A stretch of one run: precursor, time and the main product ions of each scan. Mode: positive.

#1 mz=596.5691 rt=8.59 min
strong (>30%): 579.486
medium (5-30%): 97.106 117.091 133.087 147.122 221.136 244.170 266.160 283.181 295.689 309.189 327.204 341.335 405.347 411.373 580.488 581.496 594.529

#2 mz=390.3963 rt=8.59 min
strong (>30%): 255.231
medium (5-30%): 121.027 145.120 145.144 253.191 254.128 256.235 277.157 289.268 293.165 317.172 317.264 343.187 349.753 371.239 373.329 374.354
weak (<5%): 95.083

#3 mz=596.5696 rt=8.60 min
strong (>30%): 327.204 579.482 580.489
medium (5-30%): 133.085 141.109 163.068 177.111 181.950 249.766 265.167 309.176 329.203 337.105 342.354 436.364 583.294 594.495 594.585

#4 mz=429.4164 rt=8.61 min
strong (>30%): 93.066 107.084 108.842 115.057 129.070 131.081 136.119 141.090 175.144 189.119 211.148 223.146 237.162 383.358 393.242 393.347 411.357 415.142

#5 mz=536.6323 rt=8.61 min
strong (>30%): 116.108 284.296 365.139 520.509 533.383
medium (5-30%): 111.119 144.061 155.964 181.093 183.097 282.245 283.261 285.304 296.946 301.234 337.111 493.424 521.504

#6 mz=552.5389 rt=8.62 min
strong (>30%): 535.455 536.459
medium (5-30%): 89.059 121.105 133.084 163.112 177.109 199.155 207.038 228.176 283.172 284.184 341.340 342.344 385.363 386.369 491.414 550.523

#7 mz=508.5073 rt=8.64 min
strong (>30%): 491.430 492.436 493.442
medium (5-30%): 133.091 141.058 171.133 177.111 191.043 221.134 239.149 243.180 337.118 341.339 387.378 431.167 449.782 466.387 468.872

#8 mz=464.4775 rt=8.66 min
strong (>30%): 447.404
medium (5-30%): 133.088 149.058 195.122 448.408 449.407
weak (<5%): 111.079 127.146 129.052 135.114 177.113 184.226 219.178 294.109 334.360 341.344 372.343 462.342

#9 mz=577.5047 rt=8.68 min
strong (>30%): 261.108 337.105 338.107 568.932 569.434 571.404 571.904
medium (5-30%): 115.111 173.153 174.157 231.198 296.285 300.247 305.163 365.136 536.574 569.930 575.479

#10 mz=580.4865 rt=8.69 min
strong (>30%): 173.154 397.382 536.572 560.493 568.935 571.412 577.448 577.946 578.445
medium (5-30%): 117.093 174.160 214.153 267.161 289.238 291.217 386.295 569.443 569.935

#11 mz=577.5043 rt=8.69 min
strong (>30%): 173.154 568.932 569.434
medium (5-30%): 115.114 117.091 227.199 241.203 261.109 298.736 299.239 327.760 337.108 339.110 365.139 569.944 571.409 571.910 575.469

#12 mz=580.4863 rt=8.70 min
strong (>30%): 568.936 569.435 571.412 577.446 577.950
medium (5-30%): 173.153 228.200 231.196 233.178 272.196 298.741 327.763 388.282 536.571 569.938 571.920 578.450 578.934

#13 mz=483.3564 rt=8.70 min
strong (>30%): 107.964 141.117 161.076 163.078 185.080 209.126 229.810 235.216 323.252 355.131 399.124 441.350 465.400 467.310 480.552 481.357 481.423
medium (5-30%): 243.936

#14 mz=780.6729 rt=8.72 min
strong (>30%): 117.090 173.155 199.172 231.194 233.178 255.225 265.165 283.262 337.102 365.142 406.334 427.307 465.370 772.582 776.622 777.543 777.639 778.675

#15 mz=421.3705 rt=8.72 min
strong (>30%): 107.967 171.141 337.102
medium (5-30%): 99.046 149.020 172.969 196.131 217.196 222.096 283.258 338.100 377.321 401.188 416.330 419.204 419.314

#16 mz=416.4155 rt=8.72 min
strong (>30%): 281.248
medium (5-30%): 99.041 107.068 145.122 146.130 163.134 199.169 219.210 237.218 282.250 399.344
weak (<5%): 93.068 97.063 150.137 164.139 199.032 205.188 283.256

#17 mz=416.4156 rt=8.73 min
strong (>30%): 281.248
medium (5-30%): 91.057 101.094 107.087 121.102 135.079 145.124 149.128 163.132 164.132 171.138 219.211 220.213 237.214 282.251 283.258 386.752 399.349

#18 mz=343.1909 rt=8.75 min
strong (>30%): 105.033 163.075
medium (5-30%): 121.099 164.080 213.145 312.072 341.265
weak (<5%): 106.041 109.102 139.060 162.074 201.042 209.014 243.279 251.151 273.180 341.117 341.390

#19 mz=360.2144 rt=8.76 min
strong (>30%): 105.034 163.075
medium (5-30%): 164.078
weak (<5%): 117.091 152.009 165.078 217.084 238.978 277.243 327.164

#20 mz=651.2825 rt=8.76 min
strong (>30%): 337.106
medium (5-30%): 255.227 338.106 339.112 365.141
weak (<5%): 113.090 166.096 194.128 221.196 227.129 269.720 283.269 293.219 322.302 324.297 457.340 649.414 649.501

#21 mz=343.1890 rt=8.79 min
strong (>30%): 105.034 163.074
medium (5-30%): 106.037 109.062 115.054 164.079 250.197
weak (<5%): 129.980 144.006 260.045 284.263 309.192 311.223 341.414

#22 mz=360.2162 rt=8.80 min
strong (>30%): 163.076
medium (5-30%): 105.032 106.035 164.078
weak (<5%): 177.165

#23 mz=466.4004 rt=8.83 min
strong (>30%): 149.059 283.263
medium (5-30%): 105.034 150.065 163.072 269.247 270.252 284.265
weak (<5%): 141.112 149.009 214.969 243.945 282.810 387.194 388.210 449.329 451.377 464.383

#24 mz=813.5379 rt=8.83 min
strong (>30%): 365.136 471.307
medium (5-30%): 255.227 365.085 366.140 472.309 810.669 811.691
weak (<5%): 126.105 243.106 245.109 250.207 327.755 367.144 411.346 444.828 501.362 578.487

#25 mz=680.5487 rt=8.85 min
strong (>30%): 337.103 365.135 366.137 383.139 663.453 664.457
medium (5-30%): 251.046 283.268 284.262 327.078 338.112 367.140 384.143 385.141 439.207 440.207 495.267 665.459

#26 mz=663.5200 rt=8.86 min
strong (>30%): 327.076 328.083 383.139 439.202 607.394
medium (5-30%): 146.128 231.197 234.180 251.045 269.242 307.106 327.762 353.216 384.139 418.313 440.209 551.334 608.389

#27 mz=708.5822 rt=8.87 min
strong (>30%): 365.136 366.143 383.139 663.452
medium (5-30%): 269.246 307.108 327.076 367.144 384.145 439.202 440.206 495.262 496.264 552.376 607.389 664.455 665.458 706.425

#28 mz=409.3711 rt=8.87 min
strong (>30%): 96.957 151.965 173.131 193.198 223.206 260.032 281.154 361.315 363.321 366.146 373.230 389.263 395.359

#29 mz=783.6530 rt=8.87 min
strong (>30%): 780.593 781.095 781.596
medium (5-30%): 115.113 117.091 173.152 233.175 365.133 366.134 471.320 772.074 772.576 782.094
weak (<5%): 174.159 175.132 337.107 429.283 773.071

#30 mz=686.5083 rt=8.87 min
strong (>30%): 117.093 173.116 190.162 203.165 214.149 264.857 281.253 291.211 309.268 325.279 328.759 337.110 388.279 415.248 442.269 632.583 665.465 666.464

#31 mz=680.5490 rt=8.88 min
strong (>30%): 365.135 383.141 439.203 663.454 664.456
medium (5-30%): 251.049 307.112 327.078 337.105 366.140 384.143 440.209 495.265 496.272 607.391 665.462
weak (<5%): 328.082 441.211

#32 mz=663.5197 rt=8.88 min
strong (>30%): 327.078 328.084 383.140 439.201 607.390
medium (5-30%): 147.118 251.046 252.049 269.247 307.110 363.172 370.244 384.144 440.204 495.264 496.267 608.395 661.480

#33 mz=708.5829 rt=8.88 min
strong (>30%): 365.137 383.139 439.202 495.265 663.454 664.459
medium (5-30%): 251.047 327.078 366.140 368.142 384.143 440.213 441.211 496.270 607.397 608.401 665.455 706.585

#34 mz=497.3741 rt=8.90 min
strong (>30%): 112.117 149.058 150.062 199.206 227.129 242.223 283.165 283.262 311.290 315.182 323.256 325.182 451.361 455.332 460.813 476.463 494.571 495.485

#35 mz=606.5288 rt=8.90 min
strong (>30%): 117.090 173.153 365.134 597.955 598.453 598.953 600.435
medium (5-30%): 115.112 175.134 231.192 233.176 298.743 464.358 589.467 599.446 600.937 603.422 604.541

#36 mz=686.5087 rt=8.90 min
strong (>30%): 117.091 183.098 203.199 233.077 243.180 265.252 318.246 327.079 330.229 384.142 385.144 385.268 405.225 496.276 618.507 665.459 666.468 686.518

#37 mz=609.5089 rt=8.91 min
strong (>30%): 115.113 173.154 606.469 606.970 607.470
medium (5-30%): 214.157 231.196 269.715 291.225 295.223 371.236 446.314 597.957 598.453 598.952 600.427 600.935 607.969

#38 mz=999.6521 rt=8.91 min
strong (>30%): 337.105
medium (5-30%): 338.107 685.433 686.442
weak (<5%): 170.107 339.112 439.206 687.442 995.788

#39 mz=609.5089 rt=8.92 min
strong (>30%): 606.467 606.968 607.471
medium (5-30%): 115.112 117.091 173.154 174.156 231.195 269.717 298.740 597.953 598.453 598.957 599.465 600.433 600.937 601.438 607.970

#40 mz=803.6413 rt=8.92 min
strong (>30%): 141.113
medium (5-30%): 112.089 142.117 233.080 257.301 365.264 383.137 439.204 495.266 497.277 550.929 551.327 552.329 663.453 664.462 733.509 734.507 735.512

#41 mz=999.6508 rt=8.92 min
strong (>30%): 337.104
medium (5-30%): 338.109 339.108 685.435 686.439
weak (<5%): 91.057 337.200 663.451 687.435

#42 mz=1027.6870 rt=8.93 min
strong (>30%): 365.136 366.140
medium (5-30%): 367.147 664.454 685.437 686.444 687.439
weak (<5%): 163.072 243.091 269.867 439.207 440.213 495.262 496.270 497.270 663.457 665.457 688.432

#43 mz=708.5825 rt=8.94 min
strong (>30%): 327.077 365.135 383.142 439.203 495.266 663.453 664.458
medium (5-30%): 251.046 307.108 366.137 384.144 440.205 496.269 551.331 607.391 608.400 665.458 706.615

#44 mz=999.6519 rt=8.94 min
strong (>30%): 337.105
medium (5-30%): 338.109 685.434 686.441
weak (<5%): 339.111 687.444

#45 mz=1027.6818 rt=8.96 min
strong (>30%): 365.135 366.138
medium (5-30%): 685.431 686.429
weak (<5%): 367.142 495.264 496.268 552.320 664.453 687.446

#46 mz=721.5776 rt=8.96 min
strong (>30%): 685.434
medium (5-30%): 125.100 139.111 159.136 214.159 267.238 270.707 281.248 283.266 295.277 386.252 407.349 439.201 465.352 658.564 690.522 718.044 718.619

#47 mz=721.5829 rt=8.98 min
strong (>30%): 685.434
medium (5-30%): 139.081 185.132 185.159 261.213 281.251 283.263 308.245 330.243 384.150 417.297 439.198 495.276 495.821 663.453 664.456 716.797 718.620

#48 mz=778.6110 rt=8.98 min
strong (>30%): 115.112 116.082 117.094 173.154 231.195 233.177 269.719 289.238
medium (5-30%): 241.198 298.739 301.216 327.759 347.284 356.778 405.318 772.068 772.570 773.084

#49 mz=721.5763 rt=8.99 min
strong (>30%): 685.434
medium (5-30%): 117.091 283.259 299.225 307.111 327.077 347.263 443.332 482.360 495.262 663.457 664.451 686.424 718.617 719.388 719.486 719.625
weak (<5%): 243.174

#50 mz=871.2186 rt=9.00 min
strong (>30%): 867.663 868.156 868.660
medium (5-30%): 115.114 117.091 173.153 174.140 231.198 241.203 255.230 256.227 717.517 832.196 866.932 867.419 868.841 869.161 869.663

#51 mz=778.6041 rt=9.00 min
strong (>30%): 115.110 116.081 117.091 173.154 231.197 243.176 269.718 405.322 772.077 772.572
medium (5-30%): 214.154 232.187 233.174 272.194 283.263 289.243 385.801 773.072

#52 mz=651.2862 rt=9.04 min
strong (>30%): 337.104 338.108
medium (5-30%): 339.111
weak (<5%): 159.079 233.165 233.189 269.240 273.180 336.093 336.706 340.122 340.243 365.137 394.367 647.467 648.488 648.585 648.990

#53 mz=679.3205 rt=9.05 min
strong (>30%): 365.135 383.140 439.202 663.454 664.456
medium (5-30%): 251.046 327.078 337.103 366.138 384.145 440.205 495.266 496.268 607.394 665.462
weak (<5%): 307.107 328.082 338.107

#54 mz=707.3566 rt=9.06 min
strong (>30%): 327.078 365.135 366.138 383.139 439.201 663.451
medium (5-30%): 251.045 269.245 328.073 384.149 385.145 440.203 442.215 495.263 496.269 607.398 664.460
weak (<5%): 363.178

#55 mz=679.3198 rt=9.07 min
strong (>30%): 337.105 365.135 383.138 439.204 663.452 664.457
medium (5-30%): 251.048 307.107 327.077 328.082 338.109 366.138 384.145 440.208 495.266 496.268 607.386 665.459

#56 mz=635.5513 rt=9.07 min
strong (>30%): 115.111 173.153 174.155 175.133 263.190 269.710 283.260 626.972 627.474 629.946 632.582 633.495 633.555
medium (5-30%): 117.088 133.085 233.165 295.149 298.737

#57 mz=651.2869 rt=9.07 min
strong (>30%): 337.105
medium (5-30%): 257.250 338.108 339.112 649.471 649.488
weak (<5%): 119.087 133.104 149.099 183.078 186.118 231.208 241.876 279.247 505.318 563.459 648.960 649.542

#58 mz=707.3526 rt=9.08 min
strong (>30%): 365.136 439.204 663.454
medium (5-30%): 251.050 269.250 327.080 328.080 366.137 383.139 384.142 440.207 495.268 496.267 497.283 607.392 664.457 665.461 705.586

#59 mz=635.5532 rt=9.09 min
strong (>30%): 173.154 626.975 627.475 627.974
medium (5-30%): 115.111 117.090 270.210 295.262 298.737 328.266 485.353 629.454 629.951 632.495 633.418 633.520 633.555 634.010

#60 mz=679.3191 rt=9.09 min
strong (>30%): 337.105 365.136 383.141 439.202 663.453
medium (5-30%): 327.077 338.109 366.137 384.142 440.205 495.266 664.456 665.457
weak (<5%): 147.118 328.090 367.140 496.271 607.392

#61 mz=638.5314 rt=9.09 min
strong (>30%): 626.976 635.489 635.990 636.488
medium (5-30%): 115.113 117.094 173.155 231.196 269.723 327.760 365.792 627.476 627.986 629.453 629.944 636.399 636.590 636.993

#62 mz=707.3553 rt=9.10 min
strong (>30%): 365.136 366.139
medium (5-30%): 251.044 269.195 269.244 327.073 367.136 383.138 384.146 439.203 440.208 495.266 496.268 663.454 664.463 704.628 705.564
weak (<5%): 607.384

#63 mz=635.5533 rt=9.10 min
strong (>30%): 115.110 117.090 173.153 626.972 627.479 627.975 629.450
medium (5-30%): 175.131 233.173 269.721 289.243 328.258 414.824 429.276 629.956 632.577 633.425 633.976

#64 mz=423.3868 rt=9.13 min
strong (>30%): 133.090 169.196 184.883 215.033 215.068 278.211 284.819 285.269 310.826 337.110 338.111 339.107 362.226 365.132 377.320 407.336

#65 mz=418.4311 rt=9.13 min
strong (>30%): 283.262 284.267
medium (5-30%): 163.130 285.270 401.363
weak (<5%): 121.097 145.120 145.149 146.120 163.071 176.077 178.122 239.235 261.110 281.240 337.108 373.226 416.314

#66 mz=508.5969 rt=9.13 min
strong (>30%): 102.088 105.038 116.106 163.076 177.131 184.885 236.238 263.240 264.269 283.178 285.299 287.969 309.271 323.192 366.165 490.459 502.814 506.445

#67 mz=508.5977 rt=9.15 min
strong (>30%): 105.032 107.090 116.111 141.093 148.120 164.078 168.142 186.183 197.115 201.152 228.218 232.197 257.260 309.281 337.108 351.230 465.371 492.440

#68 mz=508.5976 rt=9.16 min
strong (>30%): 105.034 123.118 149.062 163.073 177.115 193.116 207.102 207.138 223.164 257.264 275.254 284.298 309.276 337.100 457.293 465.371 472.445 489.334

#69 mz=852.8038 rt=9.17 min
strong (>30%): 283.262 284.264
medium (5-30%): 110.009 111.079 117.092 135.114 153.099 232.203 285.268 302.214 394.802 465.395 511.369 522.396 557.303 573.367 849.575 850.687

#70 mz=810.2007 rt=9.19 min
strong (>30%): 283.263 808.684
medium (5-30%): 150.101 173.156 175.136 175.955 216.923 227.201 270.210 284.264 295.232 365.137 372.251 423.362 637.995 653.461 807.553 808.549

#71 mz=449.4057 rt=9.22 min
strong (>30%): 226.950 309.276 331.234 365.138 366.122 407.334 433.216 447.260
medium (5-30%): 89.059 137.100 145.125 149.021 177.107 311.290 329.305 433.348 435.377 439.252

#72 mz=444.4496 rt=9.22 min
strong (>30%): 309.279
medium (5-30%): 105.037 105.067 117.072 125.094 145.123 163.135 183.141 213.194 260.311 265.255 307.757 308.353 310.282 311.281 427.390

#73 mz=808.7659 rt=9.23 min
strong (>30%): 283.262 284.272
medium (5-30%): 97.071 115.111 117.088 145.122 173.152 227.202 231.192 243.174 357.794 365.131 482.384 804.536 805.055 805.512 805.586 806.673

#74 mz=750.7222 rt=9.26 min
strong (>30%): 255.230 269.246 283.262 284.274 285.263 748.670
medium (5-30%): 95.085 203.134 206.115 227.201 239.197 267.163 270.228 293.679 337.100 351.775 354.139 743.585

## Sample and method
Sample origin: Homo sapiens
MS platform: maXis
Material: skin swab
Study: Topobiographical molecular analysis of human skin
